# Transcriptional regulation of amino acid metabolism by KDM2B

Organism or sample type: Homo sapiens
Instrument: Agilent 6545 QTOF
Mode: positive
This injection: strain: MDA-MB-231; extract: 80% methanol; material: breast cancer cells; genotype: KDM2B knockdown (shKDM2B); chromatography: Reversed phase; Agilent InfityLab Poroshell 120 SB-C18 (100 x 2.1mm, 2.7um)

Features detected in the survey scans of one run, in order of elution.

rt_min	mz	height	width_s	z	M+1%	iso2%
10.90	316.2109	2.3e5	59	1	20	-
10.90	864.4856	1.9e5	4	2	90	-
10.90	189.1118	1.9e5	8	-	-	-
10.90	391.2838	1.8e5	34	-	-	-
10.90	879.0341	1.8e5	4	-	-	-
10.90	878.6327	1.6e5	5	-	-	-
10.90	214.1989	1.6e5	8	-	-	-
10.91	464.3733	7.3e5	30	1	33	-
10.91	185.1533	3.9e5	6	-	-	-
10.91	433.3300	3.9e5	28	1	28	-
10.91	167.1428	1.9e5	3	-	-	-
10.92	340.2216	5.5e5	5	2	34	-
10.92	200.1642	3.7e5	7	-	-	-
10.93	297.0897	1.1e6	5	1	14	-
10.93	911.2435	5.5e5	3	1	44	30
10.93	510.0442	4.3e5	5	1	18	25
10.93	501.1833	3.7e5	5	1	23	-
10.93	540.0768	1.8e5	5	-	-	-
10.93	489.3145	1.6e5	4	2	51	-
10.93	526.0999	1.5e5	5	-	-	-
10.94	176.0704	1.3e6	5	-	-	-
10.94	357.0874	4.4e5	5	1	16	-
10.94	91.0393	2.9e5	18	-	-	-
10.94	823.4347	1.8e5	4	1	41	-
10.94	422.1738	1.8e5	5	-	-	-
10.94	509.0368	1.8e5	6	-	-	-
10.94	974.4853	1.7e5	4	-	-	-
10.94	545.2054	1.7e5	4	-	-	-
10.94	472.1198	1.7e5	5	-	-	-
10.94	372.2391	1.5e5	8	-	-	-
10.95	528.1796	4.1e5	6	1	31	-
10.95	163.1324	2.2e5	55	-	-	-
10.95	147.1377	1.7e5	59	-	-	-
10.97	425.1364	6.2e5	5	1	22	-
10.97	824.9210	1.7e5	5	-	-	-
10.98	264.1044	1.1e6	6	1	17	4
10.98	114.0914	3.1e5	8	-	-	-
10.98	404.2633	2.3e5	28	-	-	-
10.98	251.0729	1.9e5	6	-	-	-
10.98	211.1322	1.6e5	89	-	-	-
